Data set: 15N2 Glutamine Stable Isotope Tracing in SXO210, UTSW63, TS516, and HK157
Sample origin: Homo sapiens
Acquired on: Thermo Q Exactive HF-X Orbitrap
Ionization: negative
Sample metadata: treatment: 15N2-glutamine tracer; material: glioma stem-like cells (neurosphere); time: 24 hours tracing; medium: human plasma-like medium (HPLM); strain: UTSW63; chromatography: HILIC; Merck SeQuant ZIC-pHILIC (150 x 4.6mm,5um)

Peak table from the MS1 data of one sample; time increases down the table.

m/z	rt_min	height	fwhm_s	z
280.975	4.30	4.3e4	8	-
133.050	4.30	3.2e4	12	-
101.080	4.32	5.1e4	40	-
292.917	4.34	4.7e4	88	-
98.949	4.34	3.7e4	18	-
198.965	4.36	7.7e4	68	-
126.017	4.38	6.9e5	236	-
247.118	4.38	3.3e5	11	1
146.046	4.38	7.5e4	9	-
111.008	4.38	5.9e4	76	-
173.082	4.38	5.3e4	16	-
384.985	4.38	4.4e4	6	-
133.991	4.40	3.3e5	9	-
296.006	4.40	8.3e4	45	-
223.919	4.40	5.3e4	63	-
216.124	4.40	4.5e4	9	-
110.024	4.40	3.7e4	59	-
234.981	4.44	1.9e5	248	-
278.845	4.44	4.5e4	89	-
112.004	4.44	4.0e4	62	-
409.208	4.44	3.3e4	8	-
76.970	4.46	5.4e5	11	-
134.047	4.46	3.0e5	13	-
213.018	4.46	1.1e5	43	-
158.082	4.46	4.3e4	42	-
119.059	4.46	3.5e4	36	-
152.017	4.48	6.6e4	11	-
96.985	4.48	3.6e4	45	-
326.110	4.50	3.7e4	13	-
169.098	4.52	1.3e5	96	-
169.030	4.52	1.1e5	50	-
385.112	4.52	4.9e4	46	-
155.947	4.52	3.5e4	54	-
166.015	4.52	3.4e4	20	-
77.014	4.52	3.2e4	14	-
188.939	4.54	8.2e4	97	-
211.965	4.54	7.8e4	13	-
80.012	4.54	3.7e4	58	-
199.134	4.54	3.3e4	33	-
230.913	4.56	5.4e4	40	-
203.986	4.56	3.9e4	7	-
168.010	4.56	3.9e4	5	-
146.028	4.58	2.8e5	7	-
208.095	4.58	1.2e5	9	-
189.076	4.58	1.1e5	8	-
231.005	4.58	8.0e4	7	-
180.926	4.58	4.5e4	59	-
185.082	4.58	4.0e4	83	-
289.890	4.58	3.4e4	60	-
224.069	4.60	6.2e4	6	-
228.031	4.60	3.6e4	6	-
76.970	4.62	4.4e5	23	-
85.029	4.64	5.0e5	9	-
141.048	4.64	6.3e4	33	-
101.079	4.64	5.3e4	31	-
72.009	4.65	7.6e4	9	-
384.985	4.65	4.1e4	27	-
224.013	4.65	3.7e4	77	-
120.066	4.65	3.4e4	16	-
136.991	4.67	1.2e5	11	-
214.939	4.67	1.2e5	88	-
168.993	4.67	5.2e4	5	-
262.871	4.67	5.0e4	41	-
211.963	4.69	8.5e4	7	-
222.885	4.69	4.3e4	84	-
148.061	4.71	2.3e5	19	-
140.986	4.71	6.8e4	22	-
244.982	4.71	4.9e4	22	-
384.833	4.71	4.4e4	86	-
125.025	4.73	7.5e4	41	-
124.973	4.73	7.0e4	6	-
260.093	4.73	6.8e4	8	-
321.052	4.73	6.0e4	8	-
79.957	4.73	5.6e4	13	-
137.035	4.75	2.7e5	8	-
278.060	4.75	8.7e4	9	-
294.034	4.75	4.5e4	8	-
382.032	4.75	3.3e4	11	-
305.079	4.77	1.7e5	8	-
208.065	4.77	1.2e5	41	-
302.104	4.77	9.1e4	9	-
212.016	4.77	8.1e4	7	-
320.057	4.77	4.6e4	7	-
304.083	4.77	3.6e4	5	-
93.046	4.77	3.6e4	7	-
280.056	4.77	3.5e4	7	-
135.045	4.77	3.4e4	149	-
116.080	4.77	3.3e4	69	-
212.078	4.79	7.8e4	41	-
94.998	4.79	5.7e4	23	-
385.111	4.79	4.4e4	47	-
212.075	4.81	7.5e4	122	-
124.974	4.81	7.5e4	9	-
243.135	4.83	5.9e4	7	-
185.154	4.83	3.8e4	56	-
314.928	4.83	3.2e4	7	-
220.887	4.85	2.4e5	54	-
279.038	4.85	5.8e4	9	-
230.045	4.85	4.9e4	59	-
306.057	4.85	4.1e4	5	-
243.062	4.87	2.6e5	9	1
166.018	4.87	7.4e4	7	-
212.987	4.89	4.3e4	47	-
326.851	4.91	5.1e4	41	-
128.010	4.93	4.2e5	43	-
204.913	4.93	3.2e5	60	-
112.040	4.93	9.0e4	9	-
116.959	4.93	5.5e4	26	-
276.853	4.93	4.5e4	83	-
204.970	4.95	2.1e5	27	-
180.952	4.95	1.2e5	69	-
244.905	4.95	1.0e5	74	-
310.877	4.95	4.6e4	54	-
99.045	4.95	4.0e4	116	-
84.951	4.97	7.0e4	8	-
167.931	4.97	5.0e4	9	-
100.022	4.97	4.3e4	6	-
384.829	4.97	3.5e4	29	-
270.101	4.99	3.6e5	171	-
135.031	4.99	3.0e5	9	-
82.954	4.99	2.4e5	8	-
110.976	4.99	1.8e5	8	-
165.076	4.99	5.4e4	8	-
101.080	4.99	5.3e4	22	-
168.050	4.99	4.4e4	81	-
124.998	5.01	2.6e5	6	-
73.029	5.01	1.9e5	8	-
141.013	5.01	7.3e4	19	-
137.996	5.01	6.3e4	123	-
73.041	5.01	4.9e4	34	-
159.066	5.01	3.6e4	58	-
208.026	5.03	6.0e5	90	-
158.970	5.03	7.0e4	97	-
212.080	5.03	6.8e4	14	-
170.962	5.03	6.6e4	7	-
178.934	5.03	5.5e4	67	-
126.019	5.03	4.4e4	43	-
94.998	5.03	3.4e4	8	-
342.825	5.05	3.7e4	33	-
185.994	5.07	5.1e5	13	-
220.887	5.07	2.4e5	40	-
260.879	5.07	1.0e5	81	-
156.954	5.07	6.2e4	6	-
73.018	5.07	5.0e4	34	-
158.989	5.08	1.1e5	49	-
162.960	5.08	9.2e4	73	-
211.965	5.08	7.4e4	32	-
79.957	5.08	3.5e4	26	-
115.076	5.10	3.7e5	96	-
164.978	5.10	7.6e4	52	-
212.016	5.10	5.8e4	13	-
228.931	5.14	5.2e4	61	-
330.901	5.14	3.8e4	82	-
115.040	5.16	2.7e5	129	-
140.985	5.16	9.2e4	8	-
103.040	5.18	5.4e5	8	-
238.910	5.18	7.3e4	67	-
239.113	5.18	5.5e4	8	-
278.903	5.18	5.0e4	50	-
179.014	5.18	3.6e4	101	-
248.057	5.20	8.4e4	48	-
236.861	5.20	5.5e4	89	-
271.105	5.20	4.0e4	75	-
141.018	5.22	4.2e5	6	-
270.935	5.22	1.0e5	124	-
168.986	5.22	7.2e4	20	-
358.856	5.22	6.3e4	50	-
168.994	5.22	4.4e4	13	-
254.961	5.24	1.5e5	89	-
119.011	5.24	4.0e4	13	-
424.828	5.26	3.4e4	47	-
172.098	5.28	1.7e5	7	-
222.936	5.28	4.6e4	57	-
408.854	5.28	4.5e4	54	-
169.012	5.28	4.3e4	8	-
185.994	5.30	4.5e5	151	-
211.963	5.30	6.9e4	20	-
190.993	5.30	3.6e4	7	-
294.877	5.30	3.5e4	71	-
286.916	5.32	2.0e5	70	-
424.886	5.32	5.1e4	50	-
118.918	5.32	3.3e4	24	-
176.983	5.34	2.0e5	13	-
270.942	5.34	9.4e4	52	-
213.018	5.34	9.1e4	154	-
215.032	5.34	9.0e4	95	-
224.852	5.34	5.1e4	5	-
157.027	5.34	3.6e4	57	-
204.970	5.36	2.5e5	53	-
342.882	5.36	9.0e4	55	-
326.908	5.36	7.8e4	50	-
220.990	5.36	4.5e4	46	-
114.980	5.38	5.0e4	68	-
352.945	5.38	5.0e4	36	-
310.935	5.38	3.6e4	64	-
203.021	5.40	4.0e4	65	-
390.894	5.40	3.6e4	54	-
220.944	5.42	3.8e5	70	-
302.890	5.42	1.9e5	67	-
384.893	5.42	1.2e5	54	-
